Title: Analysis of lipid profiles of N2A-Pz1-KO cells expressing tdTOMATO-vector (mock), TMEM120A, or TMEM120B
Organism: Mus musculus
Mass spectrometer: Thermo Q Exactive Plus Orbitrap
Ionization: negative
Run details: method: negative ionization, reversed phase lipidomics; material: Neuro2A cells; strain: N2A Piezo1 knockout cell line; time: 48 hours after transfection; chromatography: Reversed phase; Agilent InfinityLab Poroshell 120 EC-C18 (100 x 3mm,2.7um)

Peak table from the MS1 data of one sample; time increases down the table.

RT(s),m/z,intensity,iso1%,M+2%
698,463.0116,3.9e5,-,-
698,570.5483,3.8e5,-,-
698,673.6000,2.8e5,42,-
698,863.7118,2.7e5,-,-
698,439.2375,2.6e5,-,-
698,429.3199,2.5e5,-,-
698,415.2650,2.1e5,-,-
698,448.2289,2.0e5,-,-
698,412.2762,1.9e5,-,-
698,691.4910,1.9e5,-,-
698,431.2389,1.8e5,-,-
698,889.7270,1.7e5,70,-
698,665.5716,1.6e5,-,-
698,503.2129,1.5e5,-,-
698,496.9724,1.3e5,-,-
698,593.5624,1.3e5,-,-
698,443.3182,1.3e5,-,-
698,373.2748,1.2e5,-,-
698,490.8914,1.2e5,-,-
698,335.2593,8.0e4,-,-
699,429.3695,5.8e5,29,-
699,1056.5392,3.3e5,47,-
699,359.2605,2.3e5,-,-
699,837.2814,2.3e5,-,-
699,461.0146,2.1e5,-,-
699,341.2039,1.7e5,-,-
699,1053.7330,1.5e5,-,-
699,455.3320,1.3e5,-,-
699,972.7344,1.0e5,-,-
700,391.2519,4.4e5,-,-
700,831.4970,2.1e5,-,-
700,400.2922,1.7e5,-,-
700,463.3636,1.5e5,-,-
700,454.3199,1.4e5,-,-
700,394.3169,1.4e5,-,-
700,457.3704,1.3e5,-,-
700,399.2515,1.0e5,-,-
701,425.2671,5.2e5,-,-
701,453.3351,3.5e5,-,-
701,750.4984,2.6e5,-,-
701,403.2850,2.5e5,-,-
701,421.2099,2.2e5,-,-
701,478.2936,1.0e5,-,-
701,426.2885,1.0e5,-,-
701,223.0283,8.6e4,-,-
701,812.5580,7.0e4,-,-
701,281.1008,5.3e5,-,-
701,217.0029,5.2e5,-,-
701,613.5203,2.6e5,39,-
701,551.5037,1.9e5,-,-
701,343.2718,1.4e5,-,-
701,386.2830,1.2e5,-,-
701,350.2389,8.8e4,-,-
702,474.3619,3.9e5,-,-
702,609.2611,2.2e5,-,-
702,635.5020,1.9e5,-,-
702,539.3946,1.6e5,-,-
702,389.2785,1.6e5,-,-
702,427.2849,1.4e5,-,-
702,810.2603,1.4e5,-,-
702,367.2294,1.1e5,-,-
702,437.2671,1.0e5,-,-
702,402.2919,8.6e4,-,-
703,437.2886,4.9e5,25,-
703,507.2699,2.8e5,25,-
703,239.0597,1.7e5,-,-
703,426.2705,1.5e5,-,-
703,589.2730,1.2e5,-,-
703,259.9993,8.7e4,-,-
703,393.2816,8.1e4,-,-
704,630.3751,3.0e5,49,-
704,436.2921,2.6e5,36,46
704,467.0057,1.5e5,-,-
704,384.3229,1.3e5,-,-
704,461.2284,1.2e5,-,-
704,409.2572,9.5e4,-,-
704,213.1496,7.2e4,-,-
704,415.3221,7.2e4,-,-
705,413.2672,5.1e5,-,-
705,431.0477,2.9e5,-,-
705,282.2621,2.2e5,-,-
705,427.0536,2.1e5,-,-
705,495.2702,1.4e5,-,-
705,254.2207,9.2e4,-,-
705,367.2408,7.6e4,-,-
705,636.5054,6.7e4,-,-
706,810.5520,4.6e5,39,-
706,403.2640,2.3e5,-,-
706,427.2519,1.3e5,-,-
706,250.1450,1.2e5,-,-
706,353.3058,1.2e5,-,-
706,352.2241,9.0e4,-,-
706,433.0447,1.1e5,-,-
706,665.2478,7.8e4,-,-
706,513.2418,7.0e4,-,-
706,1137.6929,6.6e4,-,-
707,429.0506,3.5e5,-,-
707,443.2473,1.2e5,-,-
707,780.5053,1.1e5,-,-
707,595.3976,9.3e4,-,-
707,1239.2141,8.7e4,-,-
707,1016.7565,8.5e4,62,-
707,573.4862,8.2e4,-,-
708,522.4523,1.3e5,-,-
708,355.2852,1.2e5,-,-
708,281.1004,1.1e5,-,-
708,856.5379,9.3e4,55,-
708,376.2762,8.8e4,-,-
708,495.4415,8.3e4,-,-
708,691.2652,8.3e4,-,-
708,255.3632,7.8e4,-,-
709,876.5252,5.3e5,43,-
709,465.0088,3.2e5,-,-
709,374.2767,2.2e5,-,-
709,291.0073,1.2e5,-,-
709,691.4567,8.2e4,-,-
709,770.4768,7.1e4,-,-
710,319.2641,4.6e5,32,-
710,958.5286,1.6e5,-,-
710,927.5393,1.0e5,-,-
710,252.0016,8.1e4,-,-
710,797.4953,7.5e4,-,-
710,227.1653,7.3e4,-,-
710,609.9020,6.9e4,-,-
711,351.2515,7.0e5,25,-
711,375.2730,3.8e5,-,-
711,433.2547,2.2e5,-,-
711,791.4890,1.7e5,44,-
711,465.4312,1.3e5,-,-
711,583.2452,1.1e5,-,-
711,220.9906,9.2e4,-,-
711,469.3534,7.6e4,-,-
711,255.1047,6.6e4,-,-
711,515.2573,8.4e4,-,-
711,481.2544,7.9e4,-,-
711,470.7561,7.7e4,-,-
711,306.0449,7.3e4,-,-
711,269.2561,7.1e4,-,-
712,928.5427,6.5e4,-,-
713,805.4890,1.3e5,45,-
713,323.2201,7.6e4,-,-
714,1436.7919,2.8e5,77,-
714,373.0104,1.0e5,-,-
714,589.5200,7.3e4,-,-
714,676.8899,6.9e4,-,-
715,307.2550,1.2e5,-,-
715,714.8983,8.9e4,68,-
716,638.4403,4.3e5,40,-
716,227.0541,3.6e5,-,-
716,369.2817,3.0e5,19,-
716,226.0577,1.8e5,-,-
716,451.2830,1.1e5,-,-
716,907.5219,6.6e4,-,-
717,412.2923,4.9e5,19,47
717,403.2522,2.9e5,-,-
717,902.5407,1.9e5,45,-
717,369.3009,1.9e5,29,-
717,469.0291,1.4e5,-,-
717,392.2418,1.0e5,-,-
717,411.2959,1.0e5,-,-
717,1438.7979,9.0e4,-,-
717,1355.2858,8.5e4,-,-
717,932.5243,8.1e4,-,-
717,692.4518,7.4e4,-,-
717,591.4029,3.1e5,32,-
717,471.2702,2.8e5,36,-
717,553.2730,1.1e5,-,-
717,497.3997,7.0e4,-,-
717,720.4444,6.7e4,-,-
717,368.2852,6.7e4,-,-
718,1256.2045,1.2e5,48,-
718,717.4723,1.2e5,-,-
718,981.5232,9.0e4,-,-
718,365.2228,8.3e4,-,-
719,217.0030,5.5e5,-,-
719,708.4832,3.1e5,-,-
719,377.2673,2.4e5,-,-
719,401.2888,2.0e5,-,-
719,255.2273,1.2e5,-,-
719,371.2773,9.9e4,-,-
719,307.2568,9.7e4,-,-
719,788.5325,9.5e4,-,-
719,1167.7021,8.6e4,72,-
719,912.5479,8.0e4,-,-
719,1315.7129,7.6e4,77,-
719,404.2556,7.3e4,-,-
720,1253.2272,1.9e5,-,-
720,865.5056,1.5e5,65,-
721,521.3609,1.8e5,37,-
721,850.5851,1.2e5,51,-
721,343.2408,8.2e4,-,-
722,664.4556,6.0e5,38,-
722,357.2798,4.1e5,26,-
722,1233.7122,3.7e5,73,30
722,475.3640,2.3e5,30,-
722,536.3718,1.9e5,-,-
722,403.3429,1.9e5,29,-
722,450.3244,1.1e5,-,-
722,984.5441,8.4e4,-,-
722,746.4597,1.1e5,-,-
